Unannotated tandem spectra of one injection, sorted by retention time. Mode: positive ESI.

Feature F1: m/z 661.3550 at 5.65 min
[661.356,0.728] [649.794,0.109] [595.236,0.133] [579.019,0.117] [574.317,0.111] [533.186,0.106] [526.151,0.136] [522.805,0.109] [503.229,0.141] [492.064,0.111] [482.784,0.114] [462.887,0.149] [438.192,0.266] [437.190,1.000] [397.889,0.188] [385.240,0.188] [384.849,0.163] [340.191,0.128] [327.116,0.120] [321.889,0.155] [311.038,0.147] [245.096,0.152] [230.955,0.152] [204.087,0.128] [200.949,0.198] [175.031,0.158] [155.079,0.155] [143.085,0.130]

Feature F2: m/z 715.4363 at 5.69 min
[715.442,0.263] [689.452,0.443] [688.453,1.000] [682.376,0.077] [672.029,0.081] [668.824,0.079] [631.039,0.093] [593.415,0.130] [592.835,0.113] [591.400,0.119] [541.828,0.087] [530.318,0.097] [445.242,0.091] [445.066,0.109] [444.065,0.158] [438.197,0.237] [437.228,0.081] [437.188,0.111] [434.291,0.087] [397.028,0.083] [381.266,0.083] [374.215,0.081] [369.211,0.091] [295.002,0.093] [273.054,0.109] [270.220,0.079] [241.118,0.103] [173.067,0.075]

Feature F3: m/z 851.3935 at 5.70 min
[848.389,0.092] [831.240,0.123] [760.290,0.092] [729.688,0.103] [725.082,0.112] [711.126,0.098] [707.209,0.096] [676.835,0.092] [653.727,0.101] [604.860,0.163] [593.776,0.101] [529.017,0.121] [517.291,0.132] [517.260,0.125] [478.957,0.128] [440.234,0.132] [440.033,0.112] [439.194,0.105] [438.198,0.208] [437.193,1.000] [401.159,0.094] [362.925,0.123] [343.049,0.101] [339.076,0.154] [290.911,0.107] [245.171,0.174] [226.944,0.116] [133.080,0.150]

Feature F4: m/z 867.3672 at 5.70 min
[865.607,0.114] [786.825,0.089] [681.836,0.097] [677.768,0.127] [676.955,0.127] [599.176,0.086] [595.295,0.138] [544.830,0.095] [515.184,0.143] [513.343,0.159] [501.392,0.108] [482.399,0.114] [463.225,0.124] [460.868,0.124] [455.169,0.135] [454.173,0.205] [453.218,0.116] [453.174,1.000] [441.884,0.095] [440.250,0.105] [436.887,0.124] [379.186,0.149] [343.230,0.132] [306.892,0.124] [280.941,0.138] [233.901,0.195] [216.929,0.130] [107.964,0.154]

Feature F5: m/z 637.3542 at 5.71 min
[637.356,1.000] [623.313,0.127] [559.169,0.166] [449.294,0.116] [438.201,0.232] [437.194,0.243] [435.170,0.152] [423.139,0.152] [412.138,0.127] [391.794,0.119] [383.172,0.130] [367.103,0.141] [366.107,0.240] [365.104,0.787] [342.901,0.152] [339.915,0.149] [336.256,0.163] [326.015,0.130] [316.082,0.133] [306.899,0.138] [290.202,0.113] [249.134,0.141] [245.058,0.144] [244.103,0.157] [234.093,0.124] [226.953,0.160] [207.149,0.130] [201.160,0.185]

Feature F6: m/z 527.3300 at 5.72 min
[527.333,1.000] [525.314,0.144] [508.699,0.063] [505.231,0.053] [485.336,0.058] [483.356,0.064] [467.316,0.073] [461.166,0.059] [437.192,0.058] [394.106,0.081] [389.678,0.052] [379.177,0.066] [367.011,0.067] [359.222,0.062] [349.195,0.064] [327.133,0.067] [310.872,0.055] [299.063,0.069] [292.910,0.053] [289.988,0.053] [274.918,0.055] [218.032,0.081] [216.903,0.066] [215.162,0.073] [203.036,0.072] [179.072,0.064] [163.154,0.067] [120.005,0.070]

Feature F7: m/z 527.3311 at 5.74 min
[527.335,1.000] [525.405,0.132] [525.313,0.437] [524.156,0.195] [511.336,0.150] [509.333,0.270] [508.303,0.162] [465.175,0.213] [442.268,0.135] [427.255,0.162] [388.864,0.147] [382.124,0.174] [377.207,0.189] [373.175,0.153] [366.157,0.225] [357.262,0.177] [349.109,0.141] [341.175,0.156] [332.892,0.138] [324.944,0.180] [324.885,0.198] [304.133,0.192] [303.238,0.138] [290.124,0.156] [241.197,0.177] [212.911,0.129] [206.124,0.186] [140.004,0.192]

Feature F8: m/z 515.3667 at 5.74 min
[515.369,1.000] [513.355,0.764] [497.347,0.056] [437.181,0.055] [436.856,0.055] [428.894,0.055] [425.301,0.054] [405.815,0.087] [400.221,0.057] [391.199,0.061] [366.885,0.060] [360.153,0.073] [345.226,0.060] [310.896,0.059] [286.067,0.063] [284.917,0.056] [268.854,0.085] [261.140,0.056] [254.998,0.068] [228.063,0.069] [205.123,0.082] [203.182,0.074] [191.176,0.057] [176.114,0.063] [167.074,0.065] [158.961,0.057] [153.053,0.086] [90.974,0.085]

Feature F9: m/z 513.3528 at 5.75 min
[513.357,1.000] [511.341,0.057] [510.303,0.069] [495.338,0.063] [477.059,0.059] [429.303,0.062] [405.231,0.055] [382.678,0.078] [376.234,0.067] [358.253,0.053] [339.373,0.055] [328.784,0.055] [321.217,0.057] [315.168,0.065] [314.881,0.074] [276.975,0.102] [274.163,0.077] [271.107,0.076] [270.207,0.106] [245.043,0.053] [204.172,0.060] [178.091,0.068] [158.957,0.079] [154.015,0.073] [150.113,0.076] [139.109,0.082] [139.017,0.058] [95.084,0.058]

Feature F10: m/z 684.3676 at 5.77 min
[644.341,0.594] [643.336,1.000] [603.519,0.127] [575.376,0.124] [565.569,0.124] [560.375,0.177] [556.857,0.127] [549.079,0.127] [529.250,0.130] [523.292,0.135] [503.845,0.146] [480.281,0.135] [426.380,0.163] [423.095,0.124] [418.881,0.141] [412.256,0.141] [410.210,0.130] [383.213,0.177] [375.228,0.149] [373.164,0.130] [357.204,0.144] [328.928,0.163] [326.198,0.146] [297.197,0.155] [202.110,0.133] [158.964,0.124] [157.095,0.163] [90.978,0.160]

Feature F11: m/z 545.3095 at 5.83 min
[408.263,0.111] [407.258,0.254] [391.244,0.142] [389.248,0.333] [379.266,0.137] [257.152,0.095] [255.140,0.126] [253.193,0.097] [245.188,0.092] [243.139,0.104] [221.152,0.149] [204.109,0.204] [203.142,0.241] [203.105,1.000] [191.107,0.093] [185.130,0.203] [179.071,0.108] [175.148,0.136] [175.110,0.108] [175.076,0.136] [173.131,0.117] [163.076,0.190] [161.134,0.116] [161.058,0.168] [137.060,0.823] [133.102,0.111] [123.118,0.097] [122.105,0.103]

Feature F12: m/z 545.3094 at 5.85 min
[425.272,0.212] [411.695,0.152] [391.236,0.158] [389.235,0.145] [382.958,0.139] [335.199,0.139] [311.199,0.207] [271.206,0.209] [255.141,0.150] [253.206,0.152] [240.192,0.145] [229.127,0.139] [221.150,0.312] [217.197,0.169] [203.107,1.000] [187.148,0.250] [185.130,0.197] [178.051,0.139] [173.126,0.137] [171.112,0.139] [161.061,0.175] [159.118,0.154] [151.074,0.239] [149.096,0.143] [147.114,0.197] [138.064,0.165] [137.060,0.474] [133.100,0.207]

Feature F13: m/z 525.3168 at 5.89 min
[525.322,1.000] [510.333,0.104] [509.322,0.148] [429.852,0.090] [413.134,0.126] [406.205,0.096] [397.938,0.104] [395.954,0.090] [380.905,0.088] [374.877,0.104] [374.211,0.096] [363.171,0.092] [360.181,0.096] [346.127,0.116] [340.059,0.088] [324.895,0.104] [321.892,0.104] [321.222,0.098] [293.190,0.104] [257.057,0.122] [207.210,0.104] [199.145,0.126] [184.073,0.094] [181.089,0.112] [179.072,0.122] [146.115,0.126] [137.058,0.114] [104.108,0.100]

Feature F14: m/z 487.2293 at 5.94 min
[487.229,0.936] [429.230,0.121] [428.286,0.135] [427.206,0.363] [398.211,0.156] [368.195,0.168] [367.188,1.000] [337.178,0.152] [321.186,0.127] [299.201,0.207] [287.206,0.297] [265.170,0.135] [257.150,0.191] [241.118,0.131] [229.126,0.205] [217.117,0.219] [211.121,0.139] [211.101,0.127] [203.109,0.357] [201.091,0.178] [189.092,0.260] [178.123,0.135] [175.089,0.178] [161.105,0.119] [161.057,0.125] [147.084,0.186] [137.055,0.199] [107.086,0.129]

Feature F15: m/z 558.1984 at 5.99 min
[558.200,1.000] [446.859,0.055] [417.184,0.060] [416.128,0.072] [394.308,0.054] [378.411,0.055] [359.226,0.073] [350.073,0.064] [341.054,0.103] [339.178,0.057] [338.900,0.087] [336.975,0.055] [336.873,0.083] [329.141,0.055] [311.129,0.087] [281.130,0.057] [276.908,0.063] [233.134,0.073] [221.941,0.054] [211.103,0.057] [198.926,0.059] [186.925,0.068] [164.936,0.071] [158.959,0.073] [147.114,0.057] [147.076,0.073] [145.024,0.065] [121.065,0.064]

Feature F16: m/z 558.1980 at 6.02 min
[558.197,1.000] [555.355,0.056] [539.357,0.067] [490.171,0.042] [483.269,0.042] [455.143,0.047] [434.046,0.046] [398.095,0.062] [387.250,0.043] [380.291,0.044] [371.386,0.044] [371.033,0.040] [363.186,0.062] [352.042,0.048] [349.054,0.043] [341.183,0.065] [337.297,0.041] [325.160,0.043] [312.988,0.043] [299.135,0.053] [295.153,0.056] [291.203,0.061] [286.943,0.073] [262.932,0.046] [225.128,0.041] [219.065,0.042] [184.070,0.057] [158.957,0.047]

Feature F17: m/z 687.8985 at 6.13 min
[664.898,0.045] [636.338,0.052] [615.831,0.038] [577.370,0.046] [576.372,0.460] [575.367,1.000] [534.345,0.035] [530.355,0.035] [523.325,0.037] [523.289,0.059] [479.319,0.064] [478.312,0.098] [467.265,0.037] [445.262,0.060] [381.196,0.033] [364.245,0.054] [360.196,0.033] [359.234,0.034] [347.895,0.058] [297.143,0.035] [268.173,0.068] [262.123,0.033] [261.118,0.034] [233.135,0.036] [226.948,0.039] [171.101,0.044] [165.100,0.044] [131.082,0.037]

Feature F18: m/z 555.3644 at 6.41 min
[555.367,1.000] [553.494,0.030] [553.443,0.024] [552.221,0.034] [550.917,0.023] [528.330,0.031] [523.328,0.028] [520.428,0.027] [497.355,0.039] [496.344,0.042] [495.346,0.115] [495.096,0.023] [477.333,0.023] [432.157,0.027] [424.303,0.027] [400.055,0.029] [394.837,0.026] [381.195,0.023] [341.164,0.034] [293.231,0.027] [289.914,0.024] [286.902,0.023] [249.145,0.027] [234.193,0.024] [216.926,0.033] [168.074,0.025] [133.086,0.028] [119.081,0.024]

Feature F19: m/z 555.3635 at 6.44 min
[555.367,1.000] [553.300,0.078] [530.369,0.085] [529.224,0.104] [513.362,0.073] [495.345,0.197] [491.222,0.126] [468.329,0.080] [451.116,0.078] [441.174,0.069] [379.183,0.095] [368.344,0.078] [357.163,0.083] [341.202,0.095] [325.229,0.093] [289.156,0.071] [277.098,0.080] [256.091,0.074] [226.961,0.090] [175.146,0.093] [159.967,0.085] [158.965,0.183] [152.980,0.095] [146.997,0.093] [134.997,0.090] [125.097,0.076] [117.055,0.074] [105.075,0.078]

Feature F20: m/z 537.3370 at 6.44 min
[537.343,1.000] [535.344,0.111] [535.211,0.103] [501.254,0.101] [475.306,0.097] [474.369,0.126] [467.412,0.099] [458.279,0.116] [437.233,0.103] [417.222,0.099] [405.171,0.097] [376.278,0.097] [369.254,0.111] [357.155,0.120] [354.887,0.111] [335.189,0.118] [325.215,0.162] [320.926,0.097] [274.916,0.130] [271.203,0.101] [236.135,0.101] [195.071,0.130] [158.962,0.095] [154.124,0.134] [124.046,0.097] [105.114,0.134] [105.073,0.124] [104.108,0.103]

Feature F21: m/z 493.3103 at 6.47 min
[493.315,1.000] [491.279,0.176] [460.305,0.160] [454.869,0.114] [449.195,0.125] [442.965,0.138] [436.251,0.114] [409.288,0.109] [408.173,0.125] [403.283,0.141] [365.143,0.125] [348.873,0.120] [345.221,0.122] [329.131,0.120] [316.060,0.106] [301.119,0.128] [298.892,0.144] [298.098,0.120] [295.968,0.149] [293.180,0.136] [292.047,0.136] [283.100,0.114] [277.181,0.138] [246.913,0.152] [220.932,0.199] [218.907,0.122] [181.054,0.202] [120.960,0.109]

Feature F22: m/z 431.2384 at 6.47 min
[400.191,0.142] [375.232,0.099] [374.173,0.129] [373.234,0.139] [372.217,0.248] [371.790,0.089] [371.222,1.000] [368.302,0.176] [365.204,0.122] [353.262,0.229] [352.286,0.205] [351.151,0.202] [331.211,0.195] [326.185,0.172] [317.246,0.099] [315.196,0.172] [313.215,0.169] [311.228,0.113] [291.122,0.132] [285.180,0.129] [249.050,0.146] [230.146,0.222] [216.145,0.139] [210.962,0.149] [187.080,0.129] [172.056,0.149] [169.054,0.202] [148.000,0.126]

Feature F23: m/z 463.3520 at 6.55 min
[384.174,0.092] [332.267,0.108] [328.124,0.111] [269.181,0.188] [256.928,0.109] [256.176,0.092] [251.176,0.263] [248.165,0.092] [238.140,0.344] [210.147,0.096] [208.210,0.116] [208.133,0.176] [207.186,0.285] [195.177,0.178] [195.093,0.121] [192.948,0.113] [168.074,0.108] [166.093,0.097] [158.045,0.094] [156.101,0.096] [149.130,0.104] [138.090,1.000] [135.119,0.118] [135.101,0.157] [120.080,0.096] [110.095,0.219] [97.066,0.108] [86.097,0.130]

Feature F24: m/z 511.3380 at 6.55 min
[511.340,1.000] [509.334,0.084] [509.225,0.053] [494.334,0.054] [493.327,0.056] [492.394,0.046] [444.242,0.048] [439.281,0.067] [377.169,0.055] [358.144,0.065] [351.326,0.074] [340.190,0.046] [339.193,0.058] [306.171,0.048] [302.134,0.059] [290.202,0.063] [285.149,0.054] [279.145,0.047] [252.180,0.063] [245.118,0.054] [238.148,0.053] [237.933,0.057] [220.934,0.054] [196.073,0.053] [194.121,0.048] [187.082,0.062] [168.939,0.056] [138.094,0.059]

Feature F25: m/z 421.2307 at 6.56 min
[385.206,0.119] [359.184,0.117] [353.190,0.112] [352.192,0.146] [351.194,0.141] [337.198,0.124] [333.164,0.124] [324.271,0.119] [323.146,0.146] [322.148,0.235] [321.144,0.913] [295.149,0.114] [291.156,0.117] [268.072,0.138] [265.086,0.119] [260.183,0.099] [255.123,0.126] [248.943,0.124] [247.069,0.121] [221.156,0.099] [221.056,0.335] [205.908,0.134] [203.044,0.182] [189.091,0.119] [164.992,0.126] [161.056,0.107] [146.981,1.000] [141.083,0.134]

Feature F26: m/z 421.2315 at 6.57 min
[383.324,0.140] [369.193,0.246] [355.111,0.152] [351.183,0.249] [350.345,0.143] [341.149,0.164] [333.177,0.287] [322.170,0.155] [322.144,0.167] [321.143,1.000] [300.907,0.132] [297.152,0.181] [281.711,0.170] [265.098,0.175] [221.055,0.833] [216.914,0.251] [206.920,0.135] [203.045,0.129] [167.103,0.164] [147.985,0.222] [146.982,0.892] [143.001,0.132] [141.086,0.175] [139.076,0.143] [135.008,0.178] [121.096,0.158] [120.967,0.126] [109.106,0.178]

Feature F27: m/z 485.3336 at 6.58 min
[485.334,0.554] [483.278,0.056] [442.311,0.041] [441.164,0.046] [427.367,0.049] [425.300,0.042] [401.160,0.041] [375.686,0.041] [374.257,0.058] [373.252,0.258] [372.250,1.000] [370.845,0.046] [342.161,0.046] [337.109,0.046] [293.149,0.056] [288.979,0.040] [262.928,0.054] [259.099,0.060] [227.085,0.041] [200.980,0.040] [194.965,0.044] [194.935,0.043] [188.919,0.066] [180.962,0.054] [176.125,0.063] [173.064,0.056] [143.006,0.050] [109.107,0.061]

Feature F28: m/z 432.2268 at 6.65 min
[432.229,1.000] [430.322,0.047] [429.303,0.023] [399.216,0.026] [398.243,0.024] [397.249,0.043] [396.252,0.104] [369.166,0.038] [366.208,0.026] [365.216,0.058] [364.192,0.050] [363.186,0.052] [357.170,0.032] [356.925,0.022] [347.202,0.028] [342.239,0.027] [335.899,0.027] [330.204,0.021] [317.115,0.023] [240.146,0.023] [232.179,0.025] [230.904,0.023] [217.164,0.021] [201.130,0.031] [198.090,0.027] [155.032,0.023] [153.061,0.027] [147.082,0.024]

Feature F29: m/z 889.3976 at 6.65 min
[889.402,1.000] [876.250,0.081] [846.000,0.090] [837.405,0.132] [782.722,0.100] [760.290,0.088] [757.106,0.108] [751.078,0.100] [733.084,0.110] [733.030,0.090] [691.353,0.135] [651.348,0.088] [624.786,0.125] [592.787,0.098] [584.073,0.110] [572.373,0.093] [568.105,0.100] [551.970,0.108] [536.814,0.086] [527.316,0.103] [480.875,0.098] [459.140,0.159] [447.833,0.127] [367.065,0.108] [363.186,0.105] [362.140,0.108] [226.953,0.139] [158.962,0.103]

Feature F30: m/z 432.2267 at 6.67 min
[432.230,1.000] [430.323,0.054] [430.282,0.078] [429.324,0.094] [429.267,0.075] [417.157,0.073] [414.223,0.080] [407.193,0.048] [403.195,0.075] [396.251,0.167] [368.226,0.052] [364.185,0.046] [363.194,0.143] [350.008,0.077] [311.296,0.070] [290.013,0.054] [289.160,0.054] [285.063,0.056] [279.129,0.064] [277.092,0.048] [267.174,0.056] [235.127,0.055] [231.013,0.064] [216.022,0.078] [214.915,0.075] [211.168,0.054] [205.911,0.083] [137.091,0.069]

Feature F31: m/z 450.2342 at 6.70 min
[450.241,1.000] [448.234,0.080] [444.218,0.072] [435.183,0.060] [430.197,0.079] [427.216,0.063] [419.175,0.073] [410.214,0.084] [396.854,0.073] [391.205,0.072] [390.225,0.059] [385.256,0.064] [384.155,0.075] [372.158,0.081] [371.164,0.065] [357.166,0.069] [347.216,0.063] [341.209,0.059] [332.919,0.076] [315.183,0.071] [315.130,0.097] [296.999,0.060] [276.889,0.059] [271.108,0.076] [266.913,0.059] [180.016,0.088] [173.062,0.083] [156.042,0.101]

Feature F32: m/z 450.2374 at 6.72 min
[450.235,1.000] [448.229,0.153] [437.811,0.105] [434.216,0.118] [418.710,0.183] [404.214,0.111] [403.182,0.111] [402.178,0.100] [401.207,0.111] [392.244,0.114] [384.178,0.090] [335.203,0.116] [325.175,0.096] [319.224,0.090] [316.130,0.170] [313.126,0.221] [307.238,0.114] [298.314,0.140] [287.115,0.092] [262.171,0.094] [242.926,0.107] [225.107,0.107] [225.050,0.127] [207.066,0.096] [206.932,0.127] [184.122,0.116] [111.009,0.114] [109.091,0.120]

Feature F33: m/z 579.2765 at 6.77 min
[377.112,0.025] [350.142,0.026] [335.117,0.022] [329.116,0.034] [328.130,0.117] [327.126,0.401] [325.112,0.023] [315.133,0.096] [311.143,0.032] [311.114,0.027] [310.120,0.266] [309.200,0.023] [309.117,1.000] [308.265,0.030] [307.219,0.024] [302.146,0.023] [293.145,0.027] [279.093,0.025] [274.105,0.025] [273.088,0.022] [241.050,0.022] [221.115,0.022] [205.018,0.030] [183.089,0.024] [181.033,0.022] [161.029,0.026] [143.085,0.025] [96.045,0.027]

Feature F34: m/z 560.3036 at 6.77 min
[387.171,0.099] [359.095,0.097] [347.171,0.111] [345.138,0.209] [329.162,0.144] [328.125,0.183] [327.126,0.535] [315.130,0.106] [312.153,0.099] [310.118,0.613] [309.117,1.000] [294.159,0.138] [293.151,0.188] [289.159,0.328] [272.171,0.128] [271.168,0.281] [253.158,0.132] [229.161,0.125] [211.150,0.224] [193.099,0.109] [184.118,0.114] [183.113,0.180] [169.098,0.131] [157.101,0.130] [155.082,0.099] [143.084,0.155] [142.073,0.127] [129.069,0.200]

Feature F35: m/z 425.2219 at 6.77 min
[423.303,0.076] [423.253,0.212] [345.133,0.067] [328.131,0.096] [327.129,0.309] [315.137,0.106] [313.105,0.095] [310.119,0.255] [309.116,1.000] [281.090,0.062] [271.174,0.077] [267.066,0.068] [232.091,0.061] [229.121,0.101] [227.037,0.092] [213.055,0.085] [211.146,0.160] [209.130,0.127] [205.118,0.075] [182.070,0.060] [181.164,0.067] [155.087,0.135] [152.083,0.059] [143.082,0.086] [141.073,0.071] [131.082,0.103] [129.067,0.089] [119.088,0.101]

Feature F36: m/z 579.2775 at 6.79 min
[542.109,0.079] [499.338,0.079] [408.188,0.078] [329.164,0.163] [327.123,0.316] [316.133,0.260] [315.145,0.092] [313.115,0.127] [313.086,0.093] [312.326,0.087] [311.141,0.090] [311.116,0.084] [310.117,0.237] [309.114,1.000] [301.139,0.081] [298.134,0.090] [274.107,0.082] [271.100,0.079] [270.318,0.076] [270.259,0.087] [269.147,0.086] [266.149,0.082] [242.206,0.079] [220.932,0.079] [210.124,0.078] [176.048,0.084] [140.145,0.079] [121.104,0.086]

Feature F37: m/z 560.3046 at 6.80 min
[558.660,0.876] [533.764,0.543] [525.214,0.605] [521.312,0.531] [484.096,0.531] [481.249,0.556] [472.142,1.000] [471.787,0.667] [448.261,0.605] [429.253,0.568] [356.834,0.543] [345.142,0.543] [328.931,0.568] [322.302,0.519] [311.146,0.827] [309.130,0.531] [298.107,0.617] [291.135,0.593] [290.161,0.531] [288.921,0.975] [280.146,0.667] [270.976,0.519] [249.159,0.716] [234.223,0.704] [226.947,0.543] [208.977,0.556] [175.078,0.729] [169.102,0.629]

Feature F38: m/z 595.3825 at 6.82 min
[595.379,1.000] [569.023,0.061] [521.385,0.075] [512.331,0.062] [511.355,0.077] [507.281,0.085] [445.207,0.068] [410.229,0.070] [392.897,0.075] [371.163,0.064] [361.276,0.058] [333.237,0.088] [323.138,0.074] [321.898,0.079] [320.233,0.061] [318.867,0.071] [315.127,0.077] [309.113,0.074] [304.956,0.079] [301.134,0.071] [270.288,0.064] [267.918,0.070] [248.073,0.104] [236.914,0.082] [215.030,0.084] [165.094,0.072] [136.092,0.079] [107.048,0.099]

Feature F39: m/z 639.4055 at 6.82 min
[639.409,1.000] [637.389,0.208] [573.237,0.130] [561.406,0.176] [557.203,0.136] [533.216,0.142] [507.285,0.136] [500.428,0.127] [487.082,0.121] [483.032,0.171] [418.057,0.153] [384.192,0.159] [374.198,0.168] [373.228,0.142] [371.159,0.335] [365.209,0.188] [349.176,0.153] [348.276,0.202] [343.221,0.136] [319.204,0.124] [309.100,0.173] [301.145,0.188] [286.083,0.139] [283.062,0.133] [164.149,0.136] [159.114,0.153] [158.966,0.153] [156.096,0.127]

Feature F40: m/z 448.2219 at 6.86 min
[448.224,1.000] [442.174,0.061] [437.183,0.068] [412.258,0.072] [407.177,0.066] [394.242,0.058] [385.255,0.064] [385.166,0.062] [384.259,0.138] [384.161,0.068] [383.165,0.073] [377.240,0.066] [370.226,0.062] [367.134,0.079] [352.159,0.079] [289.177,0.061] [262.146,0.072] [254.104,0.078] [249.154,0.058] [246.207,0.078] [204.073,0.073] [174.135,0.071] [174.098,0.063] [173.075,0.059] [163.078,0.059] [149.026,0.083] [147.076,0.062] [137.060,0.079]

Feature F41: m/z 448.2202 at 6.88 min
[448.223,1.000] [433.392,0.082] [433.267,0.089] [420.917,0.070] [419.167,0.078] [412.247,0.101] [404.178,0.065] [401.335,0.062] [384.250,0.093] [383.235,0.060] [372.158,0.062] [359.253,0.073] [358.262,0.058] [358.175,0.059] [337.148,0.057] [335.170,0.067] [288.199,0.057] [261.140,0.062] [219.134,0.058] [217.123,0.068] [208.159,0.060] [179.104,0.058] [167.994,0.069] [166.004,0.084] [163.075,0.111] [158.967,0.059] [149.021,0.075] [135.084,0.078]

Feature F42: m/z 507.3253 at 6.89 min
[507.331,1.000] [505.384,0.106] [505.271,0.097] [491.310,0.108] [475.336,0.142] [455.089,0.101] [447.260,0.153] [439.082,0.138] [371.164,0.112] [370.134,0.103] [351.215,0.121] [348.828,0.134] [327.231,0.101] [324.167,0.099] [317.182,0.097] [299.198,0.164] [250.113,0.140] [239.209,0.127] [238.917,0.121] [236.921,0.125] [224.093,0.155] [194.119,0.131] [169.049,0.123] [161.135,0.123] [129.985,0.119] [123.113,0.123] [95.084,0.116] [90.980,0.114]

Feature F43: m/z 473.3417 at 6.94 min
[473.343,1.000] [471.371,0.131] [471.310,0.150] [438.262,0.108] [433.322,0.092] [432.295,0.113] [424.256,0.094] [392.226,0.147] [376.205,0.099] [369.664,0.108] [369.178,0.097] [352.096,0.150] [330.871,0.122] [318.915,0.090] [313.205,0.131] [284.898,0.104] [276.152,0.152] [269.116,0.106] [215.175,0.117] [200.950,0.117] [200.059,0.094] [194.117,0.141] [183.063,0.092] [158.000,0.099] [155.070,0.104] [139.069,0.113] [134.999,0.097] [125.935,0.141]

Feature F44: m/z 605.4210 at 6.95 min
[605.426,1.000] [568.290,0.141] [549.299,0.161] [535.174,0.154] [526.311,0.138] [525.316,0.151] [523.279,0.125] [521.342,0.161] [505.280,0.111] [504.311,0.144] [475.316,0.128] [474.841,0.161] [451.251,0.157] [428.900,0.141] [409.924,0.134] [401.235,0.193] [370.268,0.148] [330.906,0.151] [327.228,0.148] [301.146,0.131] [289.166,0.157] [284.965,0.121] [262.923,0.148] [245.155,0.174] [236.095,0.131] [220.934,0.197] [190.963,0.148] [173.088,0.151]

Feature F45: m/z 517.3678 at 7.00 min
[517.372,1.000] [515.320,0.100] [514.408,0.056] [501.339,0.062] [497.323,0.056] [495.890,0.105] [477.308,0.068] [451.306,0.058] [449.114,0.060] [439.161,0.070] [403.282,0.066] [402.272,0.122] [362.046,0.092] [340.801,0.090] [335.116,0.088] [298.249,0.081] [289.901,0.064] [271.160,0.055] [226.949,0.085] [222.003,0.064] [199.106,0.111] [197.153,0.096] [196.107,0.109] [184.906,0.047] [177.027,0.068] [173.133,0.081] [159.100,0.137] [146.999,0.075]

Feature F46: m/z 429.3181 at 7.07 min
[429.318,1.000] [427.212,0.161] [424.346,0.061] [413.300,0.124] [407.236,0.058] [389.165,0.045] [387.235,0.127] [386.183,0.172] [350.764,0.124] [348.070,0.164] [345.239,0.085] [322.229,0.153] [312.303,0.159] [303.222,0.093] [295.311,0.108] [282.899,0.190] [269.191,0.143] [230.164,0.119] [226.947,0.098] [206.163,0.095] [193.975,0.095] [191.109,0.101] [158.960,0.124] [153.125,0.122] [110.980,0.122] [84.914,0.124] [78.956,0.103]

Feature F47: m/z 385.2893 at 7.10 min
[385.292,1.000] [383.212,0.113] [357.245,0.064] [340.324,0.059] [339.759,0.149] [327.098,0.068] [325.337,0.121] [324.340,0.098] [321.115,0.149] [286.688,0.093] [284.038,0.132] [283.988,0.102] [222.096,0.081] [187.107,0.085] [183.114,0.151] [180.019,0.106] [173.136,0.102] [161.092,0.091] [157.098,0.081] [136.118,0.100]

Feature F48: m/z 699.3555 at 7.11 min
[699.355,1.000] [697.435,0.127] [695.436,0.079] [662.452,0.077] [661.428,0.081] [604.336,0.083] [526.092,0.081] [522.137,0.085] [496.826,0.077] [484.399,0.077] [402.224,0.103] [396.838,0.076] [392.213,0.109] [389.243,0.077] [374.219,0.092] [368.306,0.127] [356.913,0.076] [333.983,0.105] [331.848,0.074] [317.151,0.088] [314.897,0.081] [288.926,0.169] [226.950,0.085] [218.913,0.094] [216.927,0.090] [191.075,0.085] [163.109,0.101] [158.962,0.149]

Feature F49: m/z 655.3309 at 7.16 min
[655.328,1.000] [653.423,0.120] [627.056,0.093] [599.259,0.130] [595.387,0.093] [570.127,0.098] [534.879,0.115] [453.174,0.091] [440.889,0.088] [435.345,0.096] [435.171,0.115] [434.855,0.098] [418.877,0.091] [403.182,0.086] [391.862,0.111] [391.165,0.111] [385.168,0.133] [371.233,0.103] [329.001,0.086] [317.210,0.091] [315.172,0.103] [307.157,0.091] [289.166,0.098] [245.152,0.096] [232.063,0.118] [210.104,0.118] [143.085,0.128] [133.089,0.140]

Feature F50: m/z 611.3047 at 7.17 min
[611.308,1.000] [609.379,0.041] [578.301,0.039] [546.159,0.040] [545.392,0.037] [526.306,0.050] [508.363,0.036] [485.306,0.055] [459.105,0.037] [442.328,0.040] [435.818,0.038] [434.884,0.057] [431.198,0.059] [421.231,0.037] [413.101,0.050] [408.812,0.043] [399.228,0.038] [388.854,0.056] [378.988,0.038] [360.993,0.044] [353.160,0.044] [346.983,0.041] [346.256,0.040] [289.223,0.041] [242.926,0.048] [200.945,0.044] [158.962,0.047] [137.058,0.044]

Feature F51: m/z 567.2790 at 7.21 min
[567.283,1.000] [565.343,0.036] [531.341,0.042] [455.178,0.036] [449.316,0.035] [436.845,0.041] [433.189,0.035] [429.308,0.040] [357.143,0.053] [349.289,0.034] [343.230,0.037] [315.204,0.030] [301.924,0.030] [287.189,0.039] [284.333,0.046] [251.112,0.042] [227.962,0.035] [226.944,0.061] [200.958,0.052] [193.155,0.033] [177.094,0.033] [176.078,0.046] [173.080,0.042] [159.075,0.039] [158.962,0.057] [152.881,0.059] [140.108,0.042] [128.066,0.030]

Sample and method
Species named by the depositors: Scleractinia
MS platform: maXis
Preparation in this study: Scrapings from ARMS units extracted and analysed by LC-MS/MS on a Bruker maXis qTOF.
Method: maXis qTOF LC-MS
Material: ARMS unit scrapings
Setting: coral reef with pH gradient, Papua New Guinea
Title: Papua New Guinea pH gradient ARMS
